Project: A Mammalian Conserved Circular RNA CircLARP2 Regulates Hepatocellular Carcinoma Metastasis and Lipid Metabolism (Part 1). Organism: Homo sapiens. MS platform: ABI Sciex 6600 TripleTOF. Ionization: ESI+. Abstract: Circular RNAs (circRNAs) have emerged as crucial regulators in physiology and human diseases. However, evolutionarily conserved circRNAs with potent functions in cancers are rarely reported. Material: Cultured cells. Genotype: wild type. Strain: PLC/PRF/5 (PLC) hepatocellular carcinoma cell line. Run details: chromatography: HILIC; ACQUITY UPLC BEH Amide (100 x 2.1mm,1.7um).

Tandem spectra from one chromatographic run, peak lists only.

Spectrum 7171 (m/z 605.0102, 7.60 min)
# MAIN PEAKS
442.9720
# OTHER PEAKS
70.0600 180.0923 186.0758 204.0845 312.9324 363.0045 426.9622 547.7809 561.7712 589.2914 596.3704 605.0149

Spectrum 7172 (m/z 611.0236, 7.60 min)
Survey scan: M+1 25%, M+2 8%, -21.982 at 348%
# MAIN PEAKS
448.9783
# OTHER PEAKS
70.0612 129.1008 185.0861 336.9391 351.0039 355.0832 356.0583 368.9995 369.0319 451.1336 472.2835 513.0532 611.0162

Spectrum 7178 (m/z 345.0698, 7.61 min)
# MAIN PEAKS
70.0659 84.0767 114.0523 136.0642 148.0570 171.1488 173.0882 173.0993 190.0668 196.0726 219.0895 229.0892 230.0644 247.1025

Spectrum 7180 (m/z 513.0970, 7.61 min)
# MAIN PEAKS
212.0461
# OTHER PEAKS
90.0549 114.0658 126.0534 136.0560 194.0179 310.6620

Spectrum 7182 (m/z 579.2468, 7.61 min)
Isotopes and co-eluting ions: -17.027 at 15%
# MAIN PEAKS
230.1155 313.1462 433.2073
# OTHER PEAKS
129.1008 226.1593 348.0720 433.2336 475.2105

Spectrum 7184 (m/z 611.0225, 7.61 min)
# MAIN PEAKS
368.9968 448.9783
# OTHER PEAKS
205.0996 222.9103 355.0620 356.0742 369.0130 405.9694 426.9883

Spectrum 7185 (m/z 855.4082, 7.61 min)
# MAIN PEAKS
643.2444 756.3442 756.3713 855.3993
# OTHER PEAKS
450.9665 572.2007 572.2343 744.1431 756.3018

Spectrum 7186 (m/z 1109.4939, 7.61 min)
# MAIN PEAKS
1109.4850
# OTHER PEAKS
855.4774

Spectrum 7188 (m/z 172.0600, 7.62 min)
# MAIN PEAKS
60.0514 67.0536 72.0809 84.0431 126.0722

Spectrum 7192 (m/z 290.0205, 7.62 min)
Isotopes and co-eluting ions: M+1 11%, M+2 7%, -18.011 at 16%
# MAIN PEAKS
44.0505 46.0670 60.0547 70.0611 84.0766 90.0548 97.0256 114.0642 116.0705 144.0946 175.1183 175.1295 182.9700 183.9521

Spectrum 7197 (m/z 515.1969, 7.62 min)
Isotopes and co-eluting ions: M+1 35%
# MAIN PEAKS
180.0903

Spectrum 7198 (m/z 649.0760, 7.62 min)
# MAIN PEAKS
97.0284 213.0067 325.0360 348.0691 348.0953 405.0182
# OTHER PEAKS
136.0510 136.0706 180.0884 213.0231 227.0708 231.0970 324.0488 348.1031

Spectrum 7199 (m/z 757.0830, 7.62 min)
# MAIN PEAKS
348.0638 604.0125 757.0742
# OTHER PEAKS
136.0641 250.1000 348.0848 410.0080 506.0363 603.9814 604.0539 604.0781 622.0098 622.0378 622.0659

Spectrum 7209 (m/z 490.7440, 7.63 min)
# MAIN PEAKS
70.0611 98.0331 104.0555 129.1039 133.0632 212.0438 266.0492 300.1393

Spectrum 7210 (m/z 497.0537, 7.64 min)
# MAIN PEAKS
97.0243
# OTHER PEAKS
70.0646 209.0851 272.1532 272.1671

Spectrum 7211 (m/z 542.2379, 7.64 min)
# MAIN PEAKS
136.0608 428.0252
# OTHER PEAKS
70.0682 71.0633 72.0845 97.0326 114.0597 127.0777 179.0414 197.1167 232.0699 232.0914 428.0601 524.0604

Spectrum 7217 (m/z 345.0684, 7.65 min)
# MAIN PEAKS
136.0641 148.0551 171.1486 173.0899 230.0663 247.0868
# OTHER PEAKS
70.0634 84.0534 98.9857 112.0456 114.0507 190.0743 196.0665 213.1092

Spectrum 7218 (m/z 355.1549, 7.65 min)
# MAIN PEAKS
84.0805 136.0641
# OTHER PEAKS
58.0677 97.0215 97.0326 131.0479 162.0248 177.0352 235.0076 250.0911

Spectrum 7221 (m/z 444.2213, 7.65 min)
# MAIN PEAKS
70.0623 74.0592 97.0256 120.0647 135.0268 136.0608 152.0607 175.1146 227.1110 259.1495 329.1863 347.1756 426.2159 444.2234

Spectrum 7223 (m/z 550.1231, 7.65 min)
# MAIN PEAKS
70.0658 104.0441 177.0277 177.0427 231.0435 245.0654 271.0115 306.0621 318.0688 347.0211 421.0878 421.1137 475.0631 475.0968

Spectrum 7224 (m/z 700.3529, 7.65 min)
# MAIN PEAKS
199.1144 226.1253 355.1597 468.2119 468.2484 468.2576 468.2910 543.3331 550.2630 567.2997 567.3466 683.2871

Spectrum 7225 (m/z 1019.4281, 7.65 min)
# MAIN PEAKS
1019.4604
# OTHER PEAKS
1019.0118 1019.2854 1019.3392 1019.5995 1019.7655

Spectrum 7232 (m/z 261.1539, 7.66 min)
# MAIN PEAKS
84.0457 84.0805
# OTHER PEAKS
129.0991 198.1024

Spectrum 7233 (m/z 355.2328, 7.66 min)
# MAIN PEAKS
84.0818 136.0592 250.1044
# OTHER PEAKS
58.0612 70.0611 97.0256 97.0339 131.0350 177.0240 211.0219 250.0844 298.1075

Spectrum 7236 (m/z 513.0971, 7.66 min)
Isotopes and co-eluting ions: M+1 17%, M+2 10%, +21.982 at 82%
# MAIN PEAKS
212.0418
# OTHER PEAKS
70.0599 114.0597 162.0766 194.0294 204.0843

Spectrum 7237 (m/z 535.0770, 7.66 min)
# MAIN PEAKS
216.0073 226.0640 324.0411
# OTHER PEAKS
70.0670 86.0961 136.0395 136.0592 195.1173 212.0315 223.0087 234.0156 306.0277 324.0766 437.1526

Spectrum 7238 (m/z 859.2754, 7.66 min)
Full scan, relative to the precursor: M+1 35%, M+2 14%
# MAIN PEAKS
568.1736
# OTHER PEAKS
535.0581

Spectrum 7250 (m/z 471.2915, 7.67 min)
# MAIN PEAKS
72.0809 97.0270 112.0471 136.0559 136.0723 226.1611 372.2184 471.2941
# OTHER PEAKS
116.0720 209.0912 223.0989 227.0962 245.1138 306.0498

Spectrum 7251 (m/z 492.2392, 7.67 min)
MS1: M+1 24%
# MAIN PEAKS
70.0705 175.1165 212.0990 255.1116 272.1276 289.1550 372.2021 474.2487 475.1978 475.2284
# OTHER PEAKS
126.0549 138.0497 157.1062 195.0780

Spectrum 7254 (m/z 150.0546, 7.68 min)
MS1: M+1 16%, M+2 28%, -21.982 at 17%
# MAIN PEAKS
56.0478

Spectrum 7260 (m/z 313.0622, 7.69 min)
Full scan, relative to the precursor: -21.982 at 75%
# MAIN PEAKS
70.0647 84.0419 91.0511 108.0407 126.0660 138.0531 150.0505 156.0250 198.0274 206.0344

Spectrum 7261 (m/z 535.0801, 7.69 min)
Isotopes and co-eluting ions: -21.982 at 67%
# MAIN PEAKS
216.0157 226.0684 324.0464
# OTHER PEAKS
70.0647 136.0478 137.0281 215.9972 216.0282 228.1119 234.0201 306.0329 306.1681 437.1382 437.1588

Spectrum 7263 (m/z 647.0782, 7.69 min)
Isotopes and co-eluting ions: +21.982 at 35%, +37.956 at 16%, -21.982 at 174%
# MAIN PEAKS
346.0300
# OTHER PEAKS
142.9365 254.1364 284.0525 324.0414 324.0591 328.0097 328.0403 346.1111 346.1346

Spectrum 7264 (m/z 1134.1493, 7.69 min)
# MAIN PEAKS
272.1510 272.1765 470.2091 470.2274 470.2426 471.2305 488.2224 497.2557 568.3080 568.3382 569.3135 1134.1611
# OTHER PEAKS
201.0744 226.1043

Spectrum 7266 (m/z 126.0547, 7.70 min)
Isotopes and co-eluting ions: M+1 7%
# MAIN PEAKS
40.9203

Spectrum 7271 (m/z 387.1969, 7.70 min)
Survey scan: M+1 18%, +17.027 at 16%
# MAIN PEAKS
70.0635 112.0844 157.1098 158.0925 169.0960 175.1073 184.0685 195.1116 254.1633 255.1433 272.1696 370.1773 387.2016
# OTHER PEAKS
125.0488

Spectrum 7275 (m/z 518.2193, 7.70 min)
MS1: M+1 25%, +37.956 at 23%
# MAIN PEAKS
101.0629 101.0728 129.1008 200.1092 200.1151 212.1033 227.0583 243.1073 244.0876 258.1034 261.1170 346.0222 368.1605 483.1775

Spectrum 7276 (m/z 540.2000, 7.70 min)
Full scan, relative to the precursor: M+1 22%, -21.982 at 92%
# MAIN PEAKS
70.0694 112.0487 394.1592 408.1410 411.1415 411.1643 425.1753 426.1495 426.1785 451.1813 494.1958 495.1834 523.1444 523.1959

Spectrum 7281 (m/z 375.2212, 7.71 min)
# MAIN PEAKS
70.0599 100.0722 102.0556 109.0303 126.0517 129.0975 136.0723 182.0909 210.0901 227.0665 246.1797 246.1908 286.1497 304.1573

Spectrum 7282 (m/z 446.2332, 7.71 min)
# MAIN PEAKS
152.0589 153.0482 153.0621 169.0940 211.1117 269.1155 446.2337
# OTHER PEAKS
70.0646 70.0717 72.0773 102.0513 112.0947 129.0943 134.0424

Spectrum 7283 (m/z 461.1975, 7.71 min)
# MAIN PEAKS
70.0634 84.0817 102.0541 112.0917 120.0831 144.0558 152.0554 158.0570 158.0923 175.1220 290.1380 290.1476 304.1598 304.1770

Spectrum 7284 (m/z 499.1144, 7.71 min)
# MAIN PEAKS
104.0512 130.0444 177.0258 184.0607 223.0234 223.0380 235.0270 253.0979 271.0785 271.0924 289.0332 298.0590 303.0506 307.0487

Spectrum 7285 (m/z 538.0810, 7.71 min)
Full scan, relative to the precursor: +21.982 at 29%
# MAIN PEAKS
112.0471
# OTHER PEAKS
208.0623 288.0307 324.0689 409.0354 447.1515 465.1671

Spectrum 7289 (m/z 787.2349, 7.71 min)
# MAIN PEAKS
654.3754

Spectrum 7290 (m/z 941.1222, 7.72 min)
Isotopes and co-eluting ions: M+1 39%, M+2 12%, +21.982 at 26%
# MAIN PEAKS
941.1305
# OTHER PEAKS
112.0515 136.0559 555.1093 594.0659 612.0755 612.1137 788.0455 806.0126 806.0685 806.1124 830.1028 830.1514 923.0904

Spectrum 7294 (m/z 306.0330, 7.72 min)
# MAIN PEAKS
70.0635 120.9671

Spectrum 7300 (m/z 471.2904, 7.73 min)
# MAIN PEAKS
72.0785 112.0516 136.0592
# OTHER PEAKS
70.0635 97.0229 113.0414 113.0549 137.0609 169.1214 170.0914 227.0941 289.0309 330.0589 372.2293

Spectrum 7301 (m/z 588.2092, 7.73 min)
# MAIN PEAKS
70.0670 86.0948 136.0608 136.0772 152.0572 187.0757 423.2475 457.1704 468.1573 468.1725 469.1429 469.1703 487.1421 570.2154

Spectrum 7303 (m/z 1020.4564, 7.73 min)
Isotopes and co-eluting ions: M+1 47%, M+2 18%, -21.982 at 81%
# MAIN PEAKS
1020.4523
# OTHER PEAKS
1017.2587 1017.3260

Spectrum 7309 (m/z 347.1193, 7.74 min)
# MAIN PEAKS
46.0632 70.0623 84.0418 98.0596 119.0123 120.9641 126.0565 138.0646 144.0693 150.0504 168.0632 206.0242 248.0353
# OTHER PEAKS
84.0766

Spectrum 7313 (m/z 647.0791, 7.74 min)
# MAIN PEAKS
346.0272
# OTHER PEAKS
86.0922 216.1003 244.9708 306.0327 324.0387 324.0589 327.9942 328.0197 328.0375 426.0099 443.9866 444.2768 549.1001

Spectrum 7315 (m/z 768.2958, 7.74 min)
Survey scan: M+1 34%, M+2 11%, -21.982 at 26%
# MAIN PEAKS
768.2856
# OTHER PEAKS
324.0463 444.0192 765.8921

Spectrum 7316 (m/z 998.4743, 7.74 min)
# MAIN PEAKS
630.2730 649.2524 655.2601 655.3069 655.3213 768.2623 768.3051 980.4740 995.3673 995.3939

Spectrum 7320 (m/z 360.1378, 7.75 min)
# MAIN PEAKS
59.0581 70.0682 147.1096 185.0880 185.1014 245.1119 245.1559
# OTHER PEAKS
42.0326 84.0432 125.0693 168.0579 181.0630 232.1066 237.0783

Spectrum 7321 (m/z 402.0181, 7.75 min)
# MAIN PEAKS
70.0577 74.0569 108.0437 112.0829 136.0593 138.0779 151.0436 163.0461 176.1167 180.9325 198.9402 198.9520 206.0526 366.0041

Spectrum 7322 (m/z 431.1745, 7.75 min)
# MAIN PEAKS
70.0647 127.0842 155.0839 284.0479
# OTHER PEAKS
102.0571 126.0471 148.0502 187.0759 205.0835 212.0850 241.0784 267.1278 284.0574 284.0668

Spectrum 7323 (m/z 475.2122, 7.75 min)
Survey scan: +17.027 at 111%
# MAIN PEAKS
129.1008 287.1231 304.1529 475.2076
# OTHER PEAKS
70.0647 101.0715 172.0527 175.1093 201.0845 244.1712 269.1159 269.1320 304.1774 324.1655

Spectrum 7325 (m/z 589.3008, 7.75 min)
# MAIN PEAKS
70.0682 193.1127 200.9171 201.1084 243.0986 357.1624 426.9507 426.9826 427.0029

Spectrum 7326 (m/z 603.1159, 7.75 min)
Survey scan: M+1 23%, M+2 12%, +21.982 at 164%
# MAIN PEAKS
284.0503
# OTHER PEAKS
70.0635 126.0471 168.0688 186.0778 204.0866 248.0267 248.0334 266.0312 302.0636 302.0758 341.1956 359.1835 359.2075

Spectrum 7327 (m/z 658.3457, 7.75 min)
# MAIN PEAKS
70.0624 133.0795 155.0804 186.1161 226.1171 331.1323 356.0584 373.1602 407.2191 415.0717 455.2560 459.2555 500.2686 526.3217

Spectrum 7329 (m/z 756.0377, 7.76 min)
# MAIN PEAKS
450.0301 572.2043 602.9706 603.0051 643.2625 756.0431
# OTHER PEAKS
70.0612 296.9541 408.9848 425.0365 472.9221 501.1554 506.9351 536.1938

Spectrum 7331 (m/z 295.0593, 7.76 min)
# MAIN PEAKS
89.0389 113.9952 116.0130 120.0786 129.0097 140.0082 156.0056 156.0179 186.0182 186.0297 204.0503 214.0231 224.1581 226.0894

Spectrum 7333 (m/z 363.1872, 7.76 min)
# MAIN PEAKS
129.0911 129.1007 130.0957 134.0652 136.0609 136.0690 147.1060 148.0637 151.0971 171.0733 189.0819 230.0643 247.0869 258.1462

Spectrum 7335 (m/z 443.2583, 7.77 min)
# MAIN PEAKS
70.0682 129.1023 226.1169 226.1275 315.1460 315.1560 425.2505 443.2557
# OTHER PEAKS
84.0779 84.0857 208.1414 209.1360 218.1046 253.0913

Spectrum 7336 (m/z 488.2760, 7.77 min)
# MAIN PEAKS
488.2812
# OTHER PEAKS
70.0623 129.0975 136.0576 186.1198 213.1278 243.1028 336.1372 336.9441 342.0733 374.2030 443.2380 470.2577 471.2212

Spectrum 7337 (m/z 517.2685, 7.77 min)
# MAIN PEAKS
517.2758
# OTHER PEAKS
129.1007 175.1166 186.1217 348.0692 388.0564

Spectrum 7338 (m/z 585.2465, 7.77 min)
# MAIN PEAKS
97.0326 168.0560 245.1139 284.0429 325.0412
# OTHER PEAKS
98.0290 199.1045 227.0794 248.0310 298.1392 324.0287 341.1824 393.2222 406.0060

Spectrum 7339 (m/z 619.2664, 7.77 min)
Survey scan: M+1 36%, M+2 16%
# MAIN PEAKS
70.0588 70.0658 110.0687 175.1240 226.1169 229.0912 240.0974 304.1600 314.1739 346.0142 387.1932 391.1796 610.2833 617.3576

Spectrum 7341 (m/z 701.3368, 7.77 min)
# MAIN PEAKS
381.9766 400.0226 400.0423 441.1813 554.2690 657.2331 673.2672

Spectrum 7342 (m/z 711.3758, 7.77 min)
# MAIN PEAKS
70.0635 183.1431 248.0775 248.0885 340.6868 347.1889 410.0081 486.2773 641.3210 641.6698 696.3747 701.3600

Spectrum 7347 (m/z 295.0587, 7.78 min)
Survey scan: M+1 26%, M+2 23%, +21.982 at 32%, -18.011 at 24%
# MAIN PEAKS
74.0024 74.0266 100.0175 116.0146 116.0267 156.0110 186.0125 186.0221 190.0145 214.0006 214.0171 241.0281 241.0412 259.0299

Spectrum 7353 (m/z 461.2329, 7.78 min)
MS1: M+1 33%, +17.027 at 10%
# MAIN PEAKS
147.1129 218.1525 244.0965 461.2360
# OTHER PEAKS
70.0588 84.0780 84.0870 127.0826 128.0841 129.0657 129.0960 129.1104 136.0626 147.0976

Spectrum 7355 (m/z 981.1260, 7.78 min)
# MAIN PEAKS
830.0875 981.1261
# OTHER PEAKS
70.0635 152.0539 358.1110 444.0906 636.0618 636.1008 652.1027 830.0268 830.1321 846.0381 846.0626 963.1671

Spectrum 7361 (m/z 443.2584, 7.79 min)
# MAIN PEAKS
70.0611 84.0844 115.0841 136.0658 200.0973 218.1068 226.1149 226.1592 315.1561 315.1811 336.2120 425.2217 425.2507 443.2529

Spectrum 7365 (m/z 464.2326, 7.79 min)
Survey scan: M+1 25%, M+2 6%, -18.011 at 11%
# MAIN PEAKS
126.0565 261.1602
# OTHER PEAKS
84.0445 101.1039 129.0960 147.1095 186.0719 198.1184 198.1302 204.0805 209.0893 226.1149 243.1511 244.1228

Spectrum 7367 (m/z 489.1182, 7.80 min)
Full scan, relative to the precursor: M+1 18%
# MAIN PEAKS
264.0362 360.0574 489.1170
# OTHER PEAKS
84.0741 86.1000 184.0609 369.0859 378.0622 473.1297

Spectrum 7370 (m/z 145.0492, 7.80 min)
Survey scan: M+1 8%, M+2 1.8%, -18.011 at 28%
# MAIN PEAKS
84.0818

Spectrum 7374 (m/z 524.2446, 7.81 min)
# MAIN PEAKS
134.0262 136.0560 223.0718 428.0284 480.7466
# OTHER PEAKS
56.0478 70.0635 86.0987 97.0299 120.0771 184.0799 201.1183 232.0701 321.1818

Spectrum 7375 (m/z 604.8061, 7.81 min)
# MAIN PEAKS
70.0635 136.0609 161.0907 327.1119 348.0614 468.2154 473.1603 512.7476 571.8444 604.8040

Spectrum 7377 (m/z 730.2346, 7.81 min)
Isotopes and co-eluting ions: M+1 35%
# MAIN PEAKS
428.0342 429.0436 546.2066
# OTHER PEAKS
70.0659 180.0772 180.0885 185.0937 202.1179 204.0865 366.1518 528.1801 546.1771 712.2016 712.2578

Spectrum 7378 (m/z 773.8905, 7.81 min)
# MAIN PEAKS
450.0090 450.0299 472.0025 473.0014 730.1944 730.2438

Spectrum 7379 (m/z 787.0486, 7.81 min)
# MAIN PEAKS
86.0909

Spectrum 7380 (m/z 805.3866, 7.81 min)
# MAIN PEAKS
540.2360 602.0115 615.3170 632.3071 632.3283 632.7949 632.8231 637.2673 796.3521 796.8875

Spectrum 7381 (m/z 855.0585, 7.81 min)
# MAIN PEAKS
428.0429 855.0540
# OTHER PEAKS
428.0923 451.0142 643.2372

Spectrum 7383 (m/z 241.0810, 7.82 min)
# MAIN PEAKS
74.0048 74.0242 120.0109
# OTHER PEAKS
73.0313 74.0133 76.0178 76.0264 84.0406 84.0457 85.0302 92.0163 122.0235 151.9776 151.9880

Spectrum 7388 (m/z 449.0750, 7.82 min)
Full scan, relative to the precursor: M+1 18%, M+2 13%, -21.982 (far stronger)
# MAIN PEAKS
275.0028 320.0444 449.0734
# OTHER PEAKS
72.0797 97.0257 136.0625 152.0382 155.0785 167.0319 171.1193 221.0510 233.0065 253.0287 275.0191

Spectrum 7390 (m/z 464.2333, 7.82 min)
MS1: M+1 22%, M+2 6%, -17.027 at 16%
# MAIN PEAKS
261.1578
# OTHER PEAKS
70.0635 84.0831 126.0518 129.1007 147.1077 147.1163 184.1047 204.0744 209.0852 226.1211 243.1510 244.1249 464.2283

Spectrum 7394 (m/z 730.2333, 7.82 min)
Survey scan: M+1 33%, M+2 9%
# MAIN PEAKS
730.2284
# OTHER PEAKS
70.0623 126.0549 180.0866 204.0844 204.0925 384.1493 428.0225 429.0319 528.1799 528.2057 546.1868 546.2163 712.2426

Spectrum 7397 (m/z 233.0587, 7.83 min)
# MAIN PEAKS
69.0334 100.0202 112.0189 125.0629 125.0786 162.0803
# OTHER PEAKS
56.0426 70.0611 84.0393 85.0108 88.0221 102.0329 132.0084 150.9416

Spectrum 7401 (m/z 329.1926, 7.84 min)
# MAIN PEAKS
70.0611 84.0586 98.9802 134.0750 136.0936 151.1005 197.1049
# OTHER PEAKS
80.9722 85.0691 114.1062 118.0531 127.0809 134.0636 172.1152

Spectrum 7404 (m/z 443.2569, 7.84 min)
# MAIN PEAKS
70.0611 115.0855 185.0688 198.0135 213.0949 218.1171 226.1105 226.1232 255.1409 285.1215 298.1513 315.1610 328.0961 443.2527
